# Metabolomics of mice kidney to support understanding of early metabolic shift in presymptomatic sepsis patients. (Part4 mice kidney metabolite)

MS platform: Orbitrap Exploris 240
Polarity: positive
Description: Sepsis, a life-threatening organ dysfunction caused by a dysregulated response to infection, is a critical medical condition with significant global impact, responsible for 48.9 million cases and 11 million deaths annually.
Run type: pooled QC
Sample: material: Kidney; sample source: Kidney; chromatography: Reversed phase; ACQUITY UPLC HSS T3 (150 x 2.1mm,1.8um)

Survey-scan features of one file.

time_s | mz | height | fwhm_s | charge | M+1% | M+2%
556 | 788.979 | 5.4e5 | 5 | - | - | -
556 | 709.035 | 5.2e5 | 12 | - | - | -
556 | 837.270 | 5.0e5 | 7 | - | - | -
556 | 837.799 | 4.9e5 | 5 | - | - | -
556 | 714.130 | 4.8e5 | 6 | - | - | -
556 | 745.562 | 4.6e5 | 7 | - | - | -
556 | 713.131 | 4.6e5 | 9 | - | - | -
556 | 711.782 | 4.4e5 | 5 | - | - | -
556 | 747.037 | 4.2e5 | 10 | - | - | -
556 | 415.210 | 4.2e5 | 4 | - | - | -
556 | 792.199 | 4.1e5 | 14 | - | - | -
556 | 745.725 | 4.1e5 | 7 | - | - | -
556 | 503.205 | 4.0e5 | 3 | - | - | -
556 | 301.218 | 4.0e5 | 3 | - | - | -
556 | 323.200 | 4.0e5 | 3 | - | - | -
556 | 318.244 | 3.9e5 | 3 | - | - | -
556 | 748.240 | 3.8e5 | 5 | - | - | -
556 | 753.604 | 3.8e5 | 4 | - | - | -
556 | 745.825 | 3.3e5 | 9 | - | - | -
556 | 752.297 | 3.2e5 | 5 | - | - | -
556 | 745.879 | 3.0e5 | 13 | - | - | -
556 | 183.174 | 2.1e6 | 4 | - | - | -
556 | 359.243 | 1.7e6 | 5 | 1 | 22 | -
556 | 834.099 | 1.7e6 | 9 | - | - | -
556 | 746.352 | 1.7e6 | 6 | - | - | -
556 | 675.606 | 1.4e6 | 4 | - | - | -
556 | 886.292 | 1.4e6 | 11 | 1 | 32 | -
556 | 292.248 | 1.3e6 | 3 | - | - | -
556 | 945.310 | 1.2e6 | 5 | - | - | -
556 | 790.923 | 1.2e6 | 6 | 3 | 76 | -
556 | 709.586 | 1.1e6 | 5 | - | - | -
556 | 747.773 | 1.1e6 | 8 | 1 | 33 | -
556 | 747.615 | 1.1e6 | 7 | - | - | -
556 | 675.652 | 1.1e6 | 6 | 1 | 51 | -
556 | 886.166 | 1.0e6 | 7 | 2 | 68 | -
556 | 675.463 | 9.7e5 | 10 | - | - | -
556 | 835.568 | 9.6e5 | 8 | - | - | -
556 | 790.978 | 8.7e5 | 8 | - | - | -
556 | 750.662 | 7.3e5 | 3 | - | - | -
556 | 749.611 | 7.3e5 | 7 | - | - | -
556 | 945.108 | 7.2e5 | 9 | 3 | 150 | -
556 | 887.853 | 6.9e5 | 8 | - | - | -
556 | 790.868 | 6.7e5 | 11 | 2 | 57 | -
556 | 833.980 | 6.7e5 | 12 | - | - | -
556 | 747.983 | 6.6e5 | 5 | - | - | -
556 | 886.042 | 6.6e5 | 7 | - | - | -
556 | 835.804 | 6.2e5 | 12 | - | - | -
556 | 750.401 | 6.2e5 | 5 | - | - | -
556 | 749.350 | 5.8e5 | 9 | - | - | -
556 | 946.842 | 5.5e5 | 9 | - | - | -
556 | 751.507 | 5.4e5 | 6 | - | - | -
556 | 886.730 | 5.3e5 | 9 | 1 | 76 | -
556 | 749.139 | 5.1e5 | 8 | - | - | -
556 | 946.777 | 3.9e5 | 10 | - | - | -
556 | 109.101 | 3.9e5 | 5 | - | - | -
556 | 95.085 | 3.5e5 | 6 | - | - | -
556 | 637.469 | 3.0e5 | 16 | - | - | -
557 | 886.479 | 1.3e6 | 9 | - | - | -
557 | 709.535 | 1.0e6 | 10 | - | - | -
557 | 675.701 | 9.2e5 | 8 | - | - | -
557 | 749.192 | 7.6e5 | 7 | - | - | -
557 | 749.506 | 7.3e5 | 10 | - | - | -
557 | 749.662 | 7.3e5 | 5 | - | - | -
557 | 749.557 | 7.0e5 | 10 | - | - | -
557 | 787.206 | 6.8e5 | 4 | - | - | -
557 | 837.446 | 6.0e5 | 10 | - | - | -
557 | 709.636 | 5.6e5 | 11 | - | - | -
557 | 887.790 | 5.0e5 | 12 | - | - | -
557 | 837.680 | 4.1e5 | 4 | - | - | -
558 | 268.227 | 1.1e6 | 3 | - | - | -
558 | 191.179 | 8.8e5 | 3 | - | - | -
558 | 790.756 | 6.8e5 | 5 | - | - | -
558 | 789.037 | 6.4e5 | 10 | - | - | -
558 | 791.034 | 5.7e5 | 13 | - | - | -
558 | 833.922 | 4.7e5 | 5 | - | - | -
558 | 713.082 | 4.6e5 | 5 | - | - | -
558 | 677.984 | 3.9e5 | 5 | - | - | -
558 | 748.038 | 3.8e5 | 7 | - | - | -
558 | 788.924 | 3.8e5 | 9 | - | - | -
558 | 748.876 | 3.2e5 | 12 | - | - | -
558 | 233.190 | 3.2e5 | 3 | - | - | -
558 | 710.384 | 1.0e6 | 12 | - | - | -
558 | 711.882 | 4.9e5 | 9 | - | - | -
558 | 837.389 | 4.7e5 | 12 | - | - | -
558 | 708.383 | 4.5e5 | 7 | - | - | -
559 | 373.306 | 4.9e5 | 3 | - | - | -
559 | 887.543 | 4.4e5 | 10 | - | - | -
560 | 429.319 | 6.4e5 | 4 | - | - | -
560 | 531.258 | 5.9e5 | 3 | - | - | -
560 | 711.232 | 2.8e5 | 5 | 2 | 128 | -
561 | 790.592 | 3.2e5 | 5 | 2 | 153 | -
562 | 387.274 | 4.9e5 | 8 | - | - | -
562 | 945.643 | 3.3e5 | 4 | - | - | -
564 | 247.227 | 5.3e5 | 5 | - | - | -
565 | 548.347 | 2.0e6 | 4 | 1 | 22 | -
565 | 267.268 | 6.9e5 | 10 | - | - | -
565 | 473.345 | 3.3e5 | 3 | - | - | -
565 | 747.596 | 3.3e5 | 5 | - | - | -
566 | 422.312 | 1.8e6 | 5 | 1 | 28 | -
566 | 405.285 | 8.1e5 | 5 | - | - | -
566 | 344.227 | 4.3e5 | 8 | - | - | -
566 | 271.190 | 4.0e5 | 4 | - | - | -
566 | 390.358 | 1.3e6 | 10 | 1 | 20 | -
566 | 402.338 | 6.9e5 | 10 | 1 | 30 | -
566 | 407.294 | 4.3e5 | 10 | - | - | -
566 | 416.354 | 3.4e5 | 9 | - | - | -
566 | 719.445 | 2.8e5 | 7 | 2 | 76 | -
567 | 697.433 | 4.7e5 | 6 | 2 | 78 | -
568 | 371.327 | 1.0e6 | 5 | 1 | 26 | -
569 | 592.373 | 1.5e6 | 4 | 1 | 31 | -
569 | 653.406 | 7.8e5 | 8 | 2 | 86 | -
569 | 675.921 | 4.4e5 | 5 | 2 | 42 | -
569 | 631.393 | 1.1e6 | 7 | 2 | 78 | -
570 | 615.456 | 3.1e5 | 17 | - | - | -
571 | 609.380 | 1.4e6 | 5 | 2 | 82 | -
571 | 587.367 | 1.6e6 | 8 | 2 | 67 | -
571 | 258.243 | 8.5e5 | 6 | - | - | -
572 | 556.442 | 1.6e6 | 4 | 1 | 30 | -
572 | 636.399 | 1.2e6 | 4 | 1 | 38 | -
573 | 565.354 | 2.0e6 | 5 | 2 | 59 | -
573 | 616.462 | 2.8e5 | 4 | - | - | -
573 | 572.437 | 2.5e5 | 5 | - | - | -
573 | 403.233 | 2.1e6 | 4 | 1 | 25 | -
573 | 543.340 | 2.0e6 | 9 | 2 | 67 | -
573 | 425.215 | 1.1e6 | 4 | 1 | 23 | -
573 | 107.070 | 1.0e6 | 5 | - | - | -
573 | 329.160 | 7.9e5 | 4 | 1 | 16 | -
573 | 269.209 | 2.9e5 | 5 | - | - | -
573 | 280.225 | 2.6e5 | 5 | - | - | -
573 | 528.411 | 2.4e5 | 3 | - | - | -
574 | 680.426 | 7.8e5 | 5 | 1 | 34 | -
574 | 600.468 | 6.5e5 | 4 | 1 | 32 | -
574 | 937.571 | 3.1e5 | 9 | - | - | -
574 | 484.384 | 2.9e5 | 3 | - | - | -
575 | 521.327 | 2.1e6 | 9 | 2 | 59 | -
575 | 308.280 | 4.4e5 | 4 | - | - | -
575 | 494.324 | 4.1e5 | 3 | - | - | -
575 | 440.359 | 2.9e5 | 3 | - | - | -
575 | 409.329 | 2.5e5 | 14 | - | - | -
575 | 433.776 | 2.4e5 | 9 | - | - | -
575 | 499.314 | 1.8e6 | 9 | 2 | 56 | -
575 | 291.253 | 8.6e5 | 4 | 1 | 20 | -
575 | 396.332 | 3.7e5 | 3 | - | - | -
575 | 352.306 | 2.6e5 | 4 | - | - | -
575 | 335.279 | 2.4e5 | 3 | - | - | -
576 | 477.301 | 1.8e6 | 9 | 2 | 45 | -
576 | 284.331 | 6.0e5 | 7 | 1 | 23 | -
577 | 330.337 | 5.5e5 | 4 | - | - | -
577 | 936.568 | 4.3e5 | 9 | - | - | -
577 | 724.452 | 3.8e5 | 4 | 1 | 35 | -
577 | 325.199 | 2.2e6 | 5 | 1 | 18 | -
577 | 285.206 | 1.4e6 | 4 | 1 | 18 | -
577 | 455.288 | 9.8e5 | 9 | 2 | 54 | -
577 | 892.543 | 6.8e5 | 10 | 1 | 56 | -
577 | 341.173 | 3.3e5 | 4 | - | - | -
579 | 848.516 | 1.0e6 | 9 | 1 | 49 | 14
579 | 433.275 | 3.8e5 | 9 | - | - | -
579 | 804.490 | 1.3e6 | 9 | 1 | 53 | 13
579 | 375.290 | 3.3e5 | 4 | 2 | 54 | -
580 | 422.312 | 1.0e6 | 5 | 1 | 20 | -
580 | 405.285 | 7.7e5 | 5 | 1 | 22 | -
581 | 760.464 | 1.4e6 | 9 | 1 | 45 | 14
581 | 231.159 | 8.0e5 | 4 | - | - | -
581 | 217.143 | 1.6e6 | 4 | 1 | 12 | -
581 | 203.128 | 1.6e6 | 4 | 1 | 11 | -
581 | 716.437 | 1.4e6 | 9 | 1 | 42 | 11
581 | 185.117 | 9.3e5 | 5 | - | - | -
581 | 397.304 | 3.3e5 | 4 | 2 | 45 | -
581 | 325.178 | 2.9e5 | 7 | - | - | -
581 | 496.306 | 2.7e5 | 9 | - | - | -
583 | 672.411 | 1.0e6 | 9 | 1 | 47 | 13
584 | 628.385 | 8.5e5 | 9 | 1 | 46 | -
584 | 318.264 | 7.1e5 | 7 | 1 | 21 | -
584 | 593.443 | 2.8e5 | 12 | - | - | -
585 | 584.359 | 5.3e5 | 10 | 1 | 42 | -
585 | 372.347 | 3.6e5 | 3 | - | - | -
585 | 394.330 | 2.6e5 | 3 | - | - | -
585 | 540.332 | 3.8e5 | 10 | 1 | 30 | -
585 | 449.318 | 2.5e5 | 3 | - | - | -
586 | 444.362 | 5.2e5 | 5 | 1 | 31 | -
590 | 227.201 | 2.7e5 | 5 | - | - | -
593 | 571.429 | 2.7e5 | 18 | 1 | 25 | -
594 | 343.332 | 6.8e5 | 4 | 1 | 21 | -
598 | 285.243 | 3.1e5 | 9 | - | - | -
598 | 590.322 | 2.4e5 | 5 | - | - | -
599 | 445.121 | 2.6e5 | 4 | - | - | -
600 | 463.131 | 9.3e5 | 4 | 1 | 39 | 30
600 | 371.101 | 3.0e5 | 4 | - | - | -
600 | 480.157 | 2.4e5 | 4 | 1 | 41 | -
602 | 402.358 | 2.0e6 | 5 | 1 | 27 | -
602 | 542.322 | 5.3e5 | 3 | 1 | 24 | -
603 | 294.240 | 4.2e5 | 3 | - | - | -
604 | 272.258 | 1.3e6 | 5 | 1 | 18 | -
604 | 353.230 | 3.6e5 | 9 | - | - | -
610 | 228.232 | 9.4e5 | 5 | 1 | 15 | -
612 | 313.274 | 4.8e5 | 12 | 1 | 20 | -
613 | 299.258 | 6.9e5 | 11 | 1 | 22 | -
616 | 261.242 | 5.8e5 | 4 | - | - | -
616 | 568.340 | 3.2e5 | 4 | 1 | 34 | -
617 | 363.172 | 6.8e5 | 5 | 1 | 19 | -
617 | 385.154 | 4.7e5 | 4 | - | - | -
619 | 283.263 | 3.6e5 | 163 | 1 | 22 | -
625 | 520.340 | 4.0e5 | 5 | 1 | 25 | -
626 | 471.237 | 3.8e5 | 4 | - | - | -
626 | 364.342 | 3.7e5 | 5 | - | - | -
626 | 444.299 | 2.4e5 | 4 | - | - | -
628 | 371.101 | 7.0e5 | 5 | 1 | 32 | 17
631 | 228.232 | 4.1e5 | 5 | - | - | -
632 | 688.521 | 3.6e5 | 5 | - | - | -
635 | 488.325 | 5.7e5 | 5 | 1 | 24 | -
635 | 408.369 | 4.7e5 | 5 | 1 | 24 | -
635 | 600.469 | 5.6e5 | 6 | - | - | -
636 | 556.442 | 6.1e5 | 11 | - | - | -
636 | 379.238 | 4.0e5 | 5 | 1 | 31 | -
637 | 496.340 | 4.7e5 | 5 | 1 | 27 | -
637 | 250.086 | 2.7e5 | 4 | - | - | -
637 | 546.356 | 3.3e5 | 5 | 1 | 33 | -
639 | 325.235 | 2.1e6 | 4 | 1 | 17 | -
639 | 172.133 | 8.4e5 | 6 | 1 | 10 | -
639 | 194.115 | 7.9e5 | 5 | - | - | -
639 | 303.253 | 7.5e5 | 4 | - | - | -
639 | 285.242 | 6.7e5 | 5 | 1 | 16 | -
639 | 155.107 | 5.1e5 | 7 | - | - | -
642 | 532.352 | 6.0e5 | 5 | 1 | 24 | -
642 | 452.395 | 5.8e5 | 5 | 1 | 23 | -
643 | 87.084 | 3.0e5 | 12 | - | - | -
644 | 705.438 | 2.8e5 | 6 | 2 | 83 | -
646 | 644.495 | 4.3e5 | 6 | 1 | 40 | -
646 | 683.424 | 3.5e5 | 5 | 2 | 84 | -
648 | 661.411 | 4.8e5 | 6 | 2 | 76 | -
648 | 496.421 | 5.9e5 | 5 | 1 | 29 | -
649 | 368.425 | 3.3e5 | 70 | - | - | -
649 | 576.378 | 2.5e5 | 5 | - | - | -
650 | 639.398 | 7.2e5 | 5 | 2 | 70 | -
650 | 512.416 | 5.9e5 | 6 | - | - | -
651 | 617.385 | 7.1e5 | 6 | 2 | 69 | -
652 | 468.390 | 5.0e5 | 6 | 1 | 27 | -
653 | 595.372 | 8.8e5 | 5 | 2 | 71 | -
653 | 336.326 | 3.4e5 | 11 | - | - | -
653 | 424.364 | 3.4e5 | 7 | - | - | -
654 | 573.359 | 9.1e5 | 6 | 2 | 69 | -
656 | 540.447 | 3.5e5 | 5 | 1 | 32 | -
657 | 551.346 | 8.7e5 | 6 | 2 | 70 | -
658 | 399.359 | 4.7e5 | 5 | 1 | 22 | -
660 | 529.332 | 8.0e5 | 6 | 2 | 68 | -
660 | 732.548 | 3.4e5 | 5 | 1 | 34 | -
661 | 507.319 | 5.4e5 | 7 | 2 | 65 | -
662 | 688.521 | 5.0e5 | 5 | 1 | 38 | -
662 | 540.411 | 3.0e5 | 5 | - | - | -
662 | 255.232 | 4.3e5 | 7 | - | - | -
663 | 253.214 | 8.2e5 | 5 | 1 | 14 | -
664 | 644.495 | 7.1e5 | 5 | 1 | 39 | -
664 | 485.810 | 3.5e5 | 9 | - | - | -
664 | 485.306 | 3.3e5 | 6 | - | - | -
664 | 952.579 | 2.8e5 | 5 | - | - | -
665 | 522.356 | 9.9e5 | 7 | 1 | 30 | -
666 | 600.468 | 9.0e5 | 5 | 1 | 34 | -
666 | 908.553 | 3.1e5 | 6 | 1 | 64 | -
667 | 556.442 | 1.1e6 | 5 | 1 | 29 | 8
668 | 413.266 | 1.2e6 | 11 | 1 | 25 | -
668 | 864.526 | 3.9e5 | 5 | 1 | 50 | 28
669 | 512.416 | 1.3e6 | 5 | 1 | 28 | -
669 | 628.464 | 2.7e5 | 5 | 1 | 37 | -
670 | 87.077 | 2.7e5 | 53 | - | - | -
670 | 820.500 | 4.4e5 | 5 | 1 | 50 | -
671 | 468.390 | 1.4e6 | 5 | 1 | 26 | -
672 | 275.258 | 2.0e6 | 5 | 1 | 19 | -
672 | 292.285 | 3.2e5 | 5 | - | - | -
672 | 654.332 | 1.6e6 | 6 | 1 | 40 | 9
672 | 424.363 | 1.4e6 | 5 | 1 | 30 | 6
672 | 584.437 | 2.9e5 | 5 | 1 | 33 | -
673 | 659.288 | 2.9e5 | 6 | - | - | -
673 | 380.337 | 9.9e5 | 5 | 1 | 23 | -
673 | 363.311 | 5.6e5 | 5 | 1 | 23 | -
673 | 776.474 | 4.3e5 | 6 | 1 | 62 | -
674 | 319.284 | 9.2e5 | 5 | 1 | 21 | -
674 | 336.311 | 6.6e5 | 5 | 1 | 20 | -
675 | 540.411 | 2.4e5 | 6 | 1 | 26 | -
676 | 732.447 | 3.5e5 | 5 | 1 | 54 | -
677 | 269.248 | 3.6e5 | 7 | - | - | -
678 | 688.421 | 2.8e5 | 5 | 1 | 60 | -
680 | 644.395 | 2.4e5 | 5 | 1 | 50 | -
685 | 746.563 | 2.8e5 | 8 | 1 | 37 | -
686 | 702.537 | 4.2e5 | 9 | 1 | 39 | -
689 | 658.510 | 6.3e5 | 8 | 1 | 39 | -
691 | 614.484 | 9.0e5 | 8 | 1 | 31 | -
691 | 553.408 | 5.6e5 | 24 | - | - | -
692 | 571.461 | 3.0e5 | 9 | - | - | -
694 | 570.458 | 9.4e5 | 9 | - | - | -
695 | 526.432 | 9.9e5 | 9 | 1 | 30 | -
697 | 482.405 | 9.7e5 | 8 | 1 | 27 | -
698 | 683.294 | 7.2e5 | 111 | - | - | -
699 | 371.363 | 2.7e5 | 5 | 1 | 30 | -
700 | 438.379 | 6.2e5 | 9 | - | - | -
700 | 255.232 | 4.3e5 | 7 | - | - | -
702 | 315.253 | 4.3e5 | 6 | 1 | 19 | -
702 | 699.268 | 3.4e5 | 97 | - | - | -
704 | 393.298 | 2.9e5 | 12 | 1 | 26 | -
705 | 702.537 | 3.4e5 | 8 | - | - | -
705 | 734.570 | 2.7e5 | 103 | - | - | -
706 | 554.176 | 4.4e5 | 6 | 1 | 47 | 34
706 | 371.101 | 2.4e5 | 5 | 1 | 32 | -
707 | 371.316 | 1.1e6 | 13 | 1 | 30 | -
708 | 615.487 | 2.5e5 | 7 | - | - | -
710 | 677.335 | 1.4e6 | 124 | 1 | 31 | -
711 | 430.389 | 7.0e5 | 6 | 1 | 31 | -
712 | 571.461 | 2.9e5 | 9 | - | - | -
715 | 698.264 | 1.0e6 | 118 | - | - | -
715 | 526.432 | 8.4e5 | 8 | 1 | 31 | -
716 | 660.309 | 8.5e5 | 112 | 1 | 32 | -
718 | 642.479 | 2.6e5 | 9 | 1 | 39 | -
718 | 482.405 | 7.8e5 | 8 | 1 | 25 | -
720 | 300.290 | 3.8e5 | 6 | 1 | 24 | -
720 | 394.353 | 2.9e5 | 10 | 1 | 28 | -
723 | 598.453 | 3.3e5 | 9 | 1 | 33 | -
725 | 554.429 | 3.1e5 | 8 | 1 | 34 | -
730 | 510.400 | 3.0e5 | 9 | 1 | 33 | -
732 | 278.246 | 8.6e5 | 7 | 1 | 21 | -
737 | 570.458 | 2.8e5 | 8 | 1 | 40 | -
740 | 526.431 | 2.9e5 | 7 | - | - | -
743 | 482.405 | 2.9e5 | 8 | 1 | 23 | -
745 | 438.379 | 2.8e5 | 9 | - | - | -
746 | 289.274 | 3.0e5 | 7 | - | - | -
748 | 554.429 | 2.6e5 | 7 | 1 | 32 | -
748 | 479.371 | 3.8e5 | 32 | - | - | -
748 | 333.300 | 2.4e5 | 11 | - | - | -
752 | 510.400 | 2.5e5 | 7 | 1 | 31 | -
763 | 628.499 | 2.9e5 | 12 | 1 | 37 | -
766 | 584.473 | 3.5e5 | 12 | 1 | 36 | -
769 | 540.447 | 3.9e5 | 13 | 1 | 31 | -
773 | 496.421 | 4.2e5 | 13 | 1 | 33 | -
776 | 452.395 | 3.5e5 | 13 | 1 | 31 | -
776 | 304.261 | 3.4e5 | 6 | 1 | 23 | -
777 | 282.279 | 1.0e6 | 7 | 1 | 22 | -
781 | 362.327 | 3.0e5 | 7 | - | - | -
781 | 348.311 | 1.6e6 | 6 | 1 | 22 | -
781 | 683.544 | 5.1e5 | 5 | 1 | 44 | -
782 | 369.240 | 1.7e6 | 7 | 1 | 20 | -
782 | 239.237 | 3.0e5 | 7 | - | - | -
789 | 806.570 | 3.0e5 | 76 | - | - | -
799 | 540.447 | 2.7e5 | 11 | 1 | 31 | -
804 | 496.421 | 2.8e5 | 10 | - | - | -
821 | 87.083 | 4.3e5 | 5 | 1 | 14 | -
830 | 366.373 | 2.4e5 | 31 | - | - | -
835 | 540.447 | 2.6e5 | 8 | - | - | -
839 | 496.421 | 2.7e5 | 8 | 1 | 39 | -
843 | 452.395 | 2.7e5 | 8 | 1 | 31 | -
845 | 303.289 | 2.5e5 | 9 | - | - | -
858 | 654.259 | 6.4e5 | 46 | - | - | -
864 | 649.304 | 3.4e5 | 42 | 1 | 33 | -
864 | 632.277 | 2.8e5 | 36 | - | - | -
866 | 670.233 | 2.9e5 | 44 | - | - | -
884 | 87.082 | 4.2e5 | 3 | - | - | -
891 | 412.379 | 2.6e5 | 9 | 1 | 32 | -
895 | 362.298 | 4.3e5 | 9 | 2 | 44 | -
